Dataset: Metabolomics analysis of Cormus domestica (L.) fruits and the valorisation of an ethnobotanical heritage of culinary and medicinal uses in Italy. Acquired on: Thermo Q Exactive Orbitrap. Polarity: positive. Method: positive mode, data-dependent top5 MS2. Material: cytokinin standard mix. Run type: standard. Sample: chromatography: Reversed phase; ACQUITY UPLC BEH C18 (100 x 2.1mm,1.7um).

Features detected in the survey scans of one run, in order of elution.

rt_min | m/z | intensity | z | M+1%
0.61 | 103.0058 | 1.3e5 | - | -
0.61 | 142.9663 | 1.3e5 | - | -
0.61 | 111.9683 | 1.1e5 | - | -
0.62 | 117.0545 | 1.4e6 | - | -
0.62 | 157.9634 | 4.3e5 | - | -
0.62 | 133.0494 | 3.3e5 | - | -
0.62 | 142.9387 | 1.9e5 | - | -
0.62 | 100.0473 | 1.1e5 | - | -
0.62 | 165.9808 | 1.1e5 | - | -
0.62 | 100.0392 | 9.2e4 | - | -
0.63 | 170.9969 | 2.1e5 | - | -
0.63 | 172.9425 | 1.5e5 | - | -
0.63 | 134.9868 | 1.2e5 | - | -
0.63 | 245.9487 | 1.1e5 | - | -
0.63 | 157.0467 | 1.1e5 | - | -
0.63 | 157.0861 | 1.0e5 | - | -
0.63 | 122.9293 | 9.6e4 | - | -
0.65 | 152.9691 | 4.4e5 | - | -
0.65 | 161.9726 | 1.7e5 | - | -
0.65 | 103.0753 | 1.3e5 | - | -
0.65 | 239.1614 | 1.2e5 | - | -
0.65 | 183.0258 | 1.1e5 | - | -
0.65 | 102.9476 | 1.1e5 | - | -
0.65 | 151.9692 | 1.0e5 | - | -
0.65 | 195.1129 | 1.0e5 | - | -
0.66 | 154.9644 | 1.8e5 | - | -
0.66 | 168.9799 | 1.4e5 | - | -
0.66 | 247.0124 | 1.2e5 | - | -
0.66 | 120.1018 | 1.2e5 | - | -
0.66 | 191.0549 | 1.0e5 | - | -
0.68 | 178.9636 | 3.9e5 | - | -
0.68 | 186.0453 | 1.7e5 | - | -
0.68 | 165.0244 | 1.2e5 | - | -
0.68 | 88.9524 | 1.0e5 | - | -
0.69 | 177.9558 | 1.1e6 | - | -
0.69 | 123.9643 | 6.2e5 | - | -
0.69 | 155.9741 | 5.7e5 | - | -
0.69 | 135.0231 | 5.4e5 | - | -
0.69 | 146.9739 | 3.9e5 | - | -
0.69 | 145.9661 | 2.3e5 | - | -
0.69 | 177.0337 | 2.2e5 | - | -
0.69 | 209.9820 | 1.7e5 | - | -
0.69 | 189.0048 | 1.5e5 | - | -
0.69 | 188.0077 | 1.5e5 | - | -
0.69 | 210.0184 | 1.4e5 | - | -
0.69 | 160.9531 | 1.4e5 | - | -
0.69 | 113.0960 | 1.2e5 | - | -
0.70 | 163.0180 | 9.6e5 | - | -
0.70 | 201.0235 | 6.2e5 | - | -
0.70 | 75.0440 | 5.3e5 | - | -
0.70 | 168.9973 | 4.9e5 | - | -
0.70 | 185.0126 | 2.3e5 | - | -
0.70 | 186.0118 | 2.1e5 | - | -
0.70 | 175.9968 | 1.8e5 | - | -
0.70 | 131.0015 | 1.7e5 | - | -
0.70 | 98.9752 | 1.7e5 | - | -
0.70 | 162.9687 | 1.7e5 | - | -
0.70 | 161.0293 | 1.2e5 | - | -
0.70 | 153.9685 | 1.2e5 | - | -
0.72 | 186.9925 | 8.6e5 | - | -
0.72 | 149.0233 | 4.1e5 | - | -
0.72 | 157.9740 | 2.5e5 | - | -
0.72 | 192.9796 | 1.5e5 | - | -
0.72 | 112.0504 | 9.8e4 | - | -
0.73 | 200.9723 | 4.7e5 | - | -
0.73 | 226.1282 | 1.0e5 | - | -
0.74 | 192.9758 | 1.2e5 | - | -
0.74 | 139.9765 | 9.3e4 | - | -
0.76 | 180.0337 | 1.5e5 | - | -
0.76 | 149.0447 | 1.3e5 | - | -
0.76 | 204.0866 | 1.2e5 | - | -
0.77 | 182.9850 | 4.9e5 | - | -
0.77 | 110.0086 | 1.7e5 | - | -
0.77 | 146.9612 | 1.7e5 | - | -
0.77 | 121.0508 | 1.7e5 | - | -
0.77 | 134.0393 | 1.5e5 | - | -
0.78 | 142.9911 | 1.4e5 | - | -
0.78 | 181.0328 | 1.2e5 | - | -
0.80 | 180.1019 | 1.1e5 | - | -
0.81 | 174.0760 | 1.1e5 | - | -
0.81 | 185.9888 | 9.9e4 | - | -
0.81 | 117.9456 | 9.5e4 | - | -
0.83 | 184.9885 | 1.5e5 | - | -
0.83 | 142.9663 | 1.4e5 | - | -
0.83 | 130.0079 | 1.2e5 | - | -
0.84 | 173.9806 | 1.3e5 | - | -
0.84 | 196.0082 | 1.3e5 | - | -
0.84 | 90.0549 | 1.0e5 | - | -
0.85 | 114.9715 | 4.3e5 | - | -
0.85 | 158.0028 | 1.7e5 | - | -
0.85 | 99.9690 | 1.3e5 | - | -
0.85 | 147.0439 | 1.1e5 | - | -
0.85 | 243.2318 | 1.1e5 | - | -
0.85 | 131.9297 | 1.1e5 | - | -
0.85 | 100.0473 | 9.1e4 | - | -
0.87 | 133.9615 | 9.7e4 | - | -
0.87 | 96.9609 | 9.3e4 | - | -
0.88 | 135.1167 | 1.4e5 | - | -
0.88 | 173.9922 | 1.3e5 | - | -
0.88 | 119.0338 | 1.1e5 | - | -
0.88 | 239.2367 | 8.9e4 | - | -
0.89 | 128.1433 | 1.2e5 | - | -
0.89 | 195.1129 | 1.1e5 | - | -
0.89 | 183.0259 | 1.0e5 | - | -
0.89 | 138.9915 | 1.0e5 | - | -
0.92 | 149.9404 | 1.1e5 | - | -
0.92 | 113.0708 | 1.0e5 | - | -
0.92 | 108.0443 | 9.9e4 | - | -
0.92 | 141.0658 | 9.9e4 | - | -
0.92 | 154.0862 | 9.7e4 | - | -
0.92 | 191.0548 | 8.8e4 | - | -
0.94 | 139.0388 | 4.2e5 | - | -
0.94 | 153.0546 | 3.2e5 | - | -
0.94 | 145.9973 | 1.5e5 | - | -
0.94 | 165.0547 | 9.1e4 | - | -
0.95 | 73.0283 | 1.2e5 | - | -
0.95 | 165.9808 | 1.1e5 | - | -
0.95 | 284.9999 | 1.1e5 | - | -
0.95 | 165.0244 | 1.1e5 | - | -
0.95 | 125.0708 | 1.0e5 | - | -
0.95 | 171.1018 | 1.0e5 | - | -
0.95 | 299.2581 | 9.9e4 | - | -
0.95 | 125.9609 | 9.5e4 | - | -
0.96 | 155.0814 | 1.5e5 | - | -
0.96 | 195.0263 | 1.3e5 | - | -
0.98 | 113.0960 | 1.4e5 | - | -
0.99 | 169.0497 | 1.8e5 | - | -
0.99 | 261.9770 | 1.2e5 | - | -
1.00 | 152.0472 | 1.1e6 | - | -
1.00 | 153.0545 | 3.2e5 | - | -
1.00 | 157.0492 | 1.5e5 | - | -
1.00 | 157.0860 | 1.1e5 | - | -
1.02 | 103.0753 | 1.1e5 | - | -
1.03 | 126.9868 | 1.4e5 | - | -
1.03 | 239.1614 | 1.3e5 | - | -
1.03 | 98.0317 | 1.1e5 | - | -
1.03 | 188.0916 | 1.0e5 | - | -
1.05 | 117.9891 | 1.2e5 | - | -
1.05 | 192.9760 | 1.2e5 | - | -
1.05 | 243.2318 | 9.9e4 | - | -
1.06 | 219.1350 | 1.5e5 | - | -
1.06 | 145.1222 | 1.4e5 | - | -
1.06 | 113.0709 | 9.8e4 | - | -
1.07 | 111.9683 | 1.3e5 | - | -
1.07 | 171.1019 | 1.1e5 | - | -
1.07 | 201.1484 | 9.2e4 | - | -
1.09 | 144.0010 | 1.8e5 | - | -
1.10 | 153.0545 | 2.9e5 | - | -
1.11 | 143.0338 | 1.2e6 | - | -
1.11 | 181.0019 | 1.5e5 | - | -
1.11 | 128.9796 | 1.2e5 | - | -
1.11 | 100.0392 | 1.0e5 | - | -
1.11 | 157.0971 | 9.8e4 | - | -
1.11 | 135.1015 | 8.9e4 | - | -
1.13 | 195.1130 | 1.2e5 | - | -
1.13 | 98.0317 | 1.1e5 | - | -
1.13 | 157.9776 | 1.1e5 | - | -
1.14 | 105.9537 | 1.4e5 | - | -
1.14 | 181.0328 | 1.2e5 | - | -
1.14 | 165.9624 | 1.1e5 | - | -
1.17 | 236.1141 | 1.1e6 | - | -
1.17 | 139.9766 | 1.0e5 | - | -
1.17 | 146.1174 | 9.6e4 | - | -
1.18 | 153.0545 | 3.0e5 | - | -
1.18 | 154.0497 | 1.2e5 | - | -
1.18 | 160.0967 | 1.1e5 | - | -
1.18 | 204.0867 | 1.1e5 | - | -
1.21 | 88.9524 | 1.2e5 | - | -
1.21 | 159.9819 | 1.0e5 | - | -
1.21 | 83.0854 | 1.0e5 | - | -
1.21 | 192.9759 | 9.1e4 | - | -
1.22 | 99.0804 | 1.1e6 | - | -
1.22 | 153.0545 | 3.3e5 | - | -
1.22 | 147.0439 | 1.3e5 | - | -
1.22 | 272.2663 | 1.3e5 | - | -
1.22 | 120.0443 | 1.1e5 | - | -
1.22 | 243.2318 | 1.1e5 | - | -
1.22 | 181.1223 | 1.0e5 | - | -
1.22 | 115.0501 | 1.0e5 | - | -
1.24 | 121.9661 | 1.4e6 | - | -
1.24 | 118.9673 | 4.4e5 | - | -
1.24 | 183.0258 | 1.1e5 | - | -
1.24 | 150.9614 | 1.0e5 | - | -
1.24 | 212.1473 | 9.3e4 | - | -
1.25 | 146.9941 | 1.3e5 | - | -
1.25 | 100.0392 | 1.1e5 | - | -
1.25 | 133.9586 | 1.1e5 | - | -
1.26 | 99.0440 | 1.5e6 | - | -
1.26 | 195.9664 | 1.8e5 | - | -
1.26 | 157.0495 | 1.4e5 | - | -
1.26 | 135.1015 | 9.6e4 | - | -
1.28 | 139.0501 | 1.2e5 | - | -
1.29 | 133.0647 | 1.2e5 | - | -
1.29 | 73.0283 | 1.1e5 | - | -
1.29 | 125.9609 | 9.7e4 | - | -
1.31 | 247.0124 | 1.4e5 | - | -
1.31 | 174.1488 | 1.2e5 | - | -
1.31 | 140.0705 | 1.1e5 | - | -
1.32 | 108.9582 | 4.0e5 | - | -
1.32 | 153.9557 | 1.8e5 | - | -
1.32 | 157.0495 | 1.3e5 | - | -
1.32 | 197.1535 | 1.0e5 | - | -
1.33 | 282.9965 | 1.2e5 | - | -
1.33 | 117.1022 | 1.0e5 | - | -
1.33 | 96.9609 | 1.0e5 | - | -
1.35 | 143.0338 | 1.1e6 | - | -
1.35 | 135.9453 | 3.4e5 | - | -
1.35 | 103.0753 | 1.0e5 | - | -
1.36 | 139.9766 | 1.1e5 | - | -
1.39 | 153.0546 | 3.2e5 | - | -
1.39 | 199.0573 | 1.5e5 | - | -
1.39 | 188.0917 | 1.1e5 | - | -
1.39 | 157.9776 | 1.1e5 | - | -
1.39 | 117.9456 | 1.1e5 | - | -
1.39 | 155.1430 | 1.1e5 | - | -
1.40 | 167.9714 | 1.2e6 | - | -
1.40 | 196.1543 | 3.2e5 | - | -
1.40 | 130.9324 | 1.6e5 | - | -
1.40 | 163.9875 | 1.1e5 | - | -
1.40 | 251.1852 | 1.0e5 | - | -
1.42 | 136.9531 | 1.1e6 | - | -
1.42 | 125.0025 | 2.0e5 | - | -
1.42 | 163.9402 | 1.6e5 | - | -
1.42 | 186.0118 | 1.4e5 | - | -
1.42 | 288.9895 | 1.2e5 | - | -
1.42 | 170.1175 | 1.0e5 | - | -
1.42 | 165.9624 | 1.0e5 | - | -
1.42 | 210.1125 | 9.5e4 | - | -
1.43 | 437.3455 | 1.1e5 | - | -
1.43 | 285.0000 | 1.1e5 | - | -
1.43 | 239.1615 | 1.1e5 | - | -
1.44 | 246.1317 | 1.1e5 | - | -
1.46 | 231.0838 | 8.5e4 | - | -
1.47 | 164.0931 | 4.5e5 | - | -
1.47 | 136.0756 | 2.1e5 | - | -
1.47 | 116.9661 | 1.2e5 | - | -
1.47 | 133.9590 | 1.2e5 | - | -
1.47 | 113.0709 | 1.1e5 | - | -
1.47 | 141.0658 | 1.0e5 | - | -
1.47 | 122.9293 | 9.2e4 | - | -
1.48 | 90.9476 | 8.5e5 | - | -
1.48 | 153.0546 | 3.2e5 | - | -
1.48 | 169.0498 | 1.7e5 | - | -
1.48 | 154.0497 | 1.1e5 | - | -
1.48 | 108.0443 | 1.1e5 | - | -
1.48 | 103.0058 | 8.9e4 | - | -
1.50 | 99.9690 | 1.5e5 | - | -
1.50 | 174.9887 | 1.3e5 | - | -
1.50 | 101.0961 | 1.1e5 | - | -
1.50 | 145.0261 | 1.1e5 | - | -
1.51 | 136.0749 | 1.7e5 | - | -
1.51 | 171.9960 | 1.7e5 | - | -
1.51 | 97.9686 | 1.1e5 | - | -
1.51 | 177.0758 | 8.8e4 | - | -
1.52 | 257.2474 | 4.0e5 | - | -
1.52 | 285.2788 | 2.3e5 | - | -
1.52 | 297.0825 | 2.2e5 | - | -
1.52 | 142.9619 | 1.8e5 | - | -
1.52 | 180.0338 | 1.2e5 | - | -
1.52 | 149.0596 | 1.1e5 | - | -
1.52 | 143.1429 | 1.0e5 | - | -
1.54 | 189.0005 | 1.4e5 | - | -
1.54 | 107.9503 | 1.4e5 | - | -
1.54 | 105.9348 | 1.2e5 | - | -
1.54 | 96.9609 | 1.1e5 | - | -
1.55 | 239.2368 | 1.1e5 | - | -
1.57 | 86.0317 | 1.5e5 | - | -
1.57 | 157.0493 | 1.4e5 | - | -
1.58 | 157.9777 | 9.3e4 | - | -
1.59 | 107.0008 | 1.7e5 | - | -
1.59 | 180.9793 | 9.8e4 | - | -
1.61 | 117.9796 | 5.1e5 | - | -
1.61 | 158.9766 | 1.4e5 | - | -
1.61 | 139.0501 | 1.0e5 | - | -
1.62 | 143.0338 | 1.1e6 | - | -
1.62 | 149.0233 | 4.2e5 | - | -
1.62 | 139.0389 | 4.1e5 | - | -
1.62 | 127.0753 | 3.6e5 | - | -
1.62 | 111.0552 | 3.0e5 | - | -
1.62 | 136.0756 | 2.0e5 | - | -
1.62 | 201.1484 | 1.1e5 | - | -
1.62 | 243.2318 | 1.0e5 | - | -
1.62 | 117.9456 | 9.6e4 | - | -
1.63 | 125.0708 | 9.8e4 | - | -
1.66 | 153.0546 | 3.1e5 | - | -
1.66 | 154.9641 | 1.1e5 | - | -
1.68 | 207.0480 | 2.4e5 | - | -
1.68 | 166.0862 | 1.2e5 | - | -
1.68 | 117.9891 | 1.2e5 | - | -
1.68 | 239.2368 | 1.2e5 | - | -
1.68 | 239.1615 | 1.1e5 | - | -
1.68 | 130.9235 | 1.1e5 | - | -
1.68 | 163.9875 | 1.1e5 | - | -
1.68 | 157.0971 | 1.1e5 | - | -
1.69 | 157.0495 | 1.4e5 | - | -
1.69 | 128.9796 | 1.2e5 | - | -
1.69 | 246.1317 | 1.1e5 | - | -
1.69 | 170.1174 | 1.0e5 | - | -
1.70 | 163.9650 | 6.9e5 | - | -
1.70 | 140.9399 | 1.7e5 | - | -
1.70 | 117.1022 | 1.1e5 | - | -
1.70 | 100.0473 | 8.2e4 | - | -
1.72 | 151.0389 | 1.2e5 | - | -
1.72 | 146.1174 | 1.2e5 | - | -
1.73 | 103.0753 | 1.1e5 | - | -
1.73 | 119.0338 | 1.1e5 | - | -
1.74 | 273.1672 | 1.0e5 | - | -
1.74 | 288.9895 | 1.0e5 | - | -
1.76 | 157.0494 | 1.3e5 | - | -
1.76 | 180.0338 | 1.1e5 | - | -
1.76 | 140.0705 | 9.9e4 | - | -
1.77 | 126.9367 | 4.1e5 | - | -
1.78 | 101.0961 | 1.1e5 | - | -
1.78 | 191.0549 | 1.0e5 | - | -
1.80 | 112.0756 | 9.4e4 | - | -
1.81 | 215.1641 | 1.2e5 | - | -
1.81 | 133.0647 | 1.1e5 | - | -
1.83 | 222.9747 | 1.2e5 | - | -
1.83 | 195.1130 | 1.1e5 | - | -
1.83 | 181.0328 | 9.8e4 | - | -
1.83 | 122.0811 | 9.5e4 | - | -
1.84 | 143.0338 | 1.1e6 | - | -
1.84 | 153.0545 | 3.0e5 | - | -
1.85 | 157.0490 | 1.4e5 | - | -
1.85 | 165.0243 | 1.2e5 | - | -
1.85 | 133.9597 | 1.1e5 | - | -
1.85 | 97.0396 | 1.0e5 | - | -
1.85 | 113.0709 | 9.7e4 | - | -
1.85 | 130.1226 | 9.5e4 | - | -
1.87 | 139.0501 | 1.1e5 | - | -
1.87 | 188.0917 | 9.8e4 | - | -
1.88 | 227.9381 | 3.7e5 | - | -
1.89 | 171.1019 | 1.1e5 | - | -
1.91 | 167.0706 | 1.2e5 | - | -
1.95 | 148.9430 | 2.1e5 | - | -
1.95 | 125.0708 | 1.2e5 | - | -
1.95 | 239.2368 | 8.7e4 | - | -
1.96 | 98.0317 | 1.2e5 | - | -
1.98 | 143.0338 | 1.1e6 | - | -
1.98 | 149.9404 | 1.3e5 | - | -
1.98 | 231.0839 | 1.1e5 | - | -
1.98 | 197.1535 | 1.1e5 | - | -
1.98 | 262.9849 | 1.0e5 | - | -
1.98 | 246.1317 | 9.5e4 | - | -
1.99 | 139.0389 | 4.3e5 | - | -
1.99 | 153.0546 | 2.7e5 | - | -
1.99 | 261.9770 | 1.3e5 | - | -
1.99 | 282.9964 | 1.2e5 | - | -
1.99 | 160.0967 | 1.1e5 | - | -
1.99 | 437.3455 | 1.1e5 | - | -
1.99 | 163.9876 | 1.0e5 | - | -
2.00 | 136.0756 | 1.8e5 | - | -
2.00 | 142.9663 | 1.4e5 | - | -
2.00 | 131.9297 | 1.0e5 | - | -
2.00 | 188.9785 | 1.0e5 | - | -
2.00 | 130.9236 | 9.4e4 | - | -
2.02 | 157.0495 | 1.3e5 | - | -
2.02 | 151.0389 | 1.2e5 | - | -
2.02 | 140.0704 | 1.0e5 | - | -
2.03 | 152.9974 | 1.4e5 | - | -
2.03 | 141.9209 | 1.2e5 | - | -
2.04 | 106.9919 | 1.5e5 | - | -
2.04 | 134.9868 | 1.5e5 | - | -
2.04 | 155.0814 | 1.4e5 | - | -
2.04 | 165.9624 | 1.2e5 | - | -
2.04 | 195.0987 | 1.1e5 | - | -
2.07 | 123.0137 | 1.6e5 | - | -
2.07 | 138.9915 | 1.3e5 | - | -
2.07 | 174.0760 | 1.1e5 | - | -
2.07 | 259.1473 | 9.9e4 | - | -
2.09 | 90.0549 | 1.1e5 | - | -
2.09 | 192.9759 | 1.0e5 | - | -
2.09 | 158.1175 | 1.0e5 | - | -
2.10 | 106.0040 | 1.5e5 | - | -
2.10 | 157.0490 | 1.4e5 | - | -
2.10 | 151.0389 | 1.4e5 | - | -
2.10 | 97.0396 | 1.1e5 | - | -
2.10 | 108.0443 | 1.0e5 | - | -
2.11 | 222.9746 | 1.2e5 | - | -
2.11 | 119.0338 | 1.1e5 | - | -
2.11 | 180.0338 | 1.0e5 | - | -
2.11 | 125.9609 | 9.7e4 | - | -
2.14 | 116.9718 | 1.1e6 | - | -
2.14 | 111.9683 | 1.3e5 | - | -
2.14 | 157.0861 | 9.3e4 | - | -
2.15 | 136.0755 | 1.9e5 | - | -
2.15 | 100.0393 | 9.9e4 | - | -
2.17 | 149.0596 | 1.2e5 | - | -
2.17 | 139.9766 | 1.2e5 | - | -
2.17 | 201.1484 | 1.1e5 | - | -
2.17 | 102.0091 | 9.8e4 | - | -
2.18 | 245.9488 | 1.5e5 | - | -
2.18 | 246.1317 | 1.2e5 | - | -
2.18 | 171.1019 | 9.8e4 | - | -
2.20 | 73.0283 | 1.2e5 | - | -
2.20 | 157.0494 | 1.2e5 | - | -
2.20 | 146.9942 | 1.1e5 | - | -
2.21 | 147.0440 | 1.1e5 | - | -
2.21 | 154.0497 | 1.1e5 | - | -
2.22 | 251.1853 | 9.8e4 | - | -
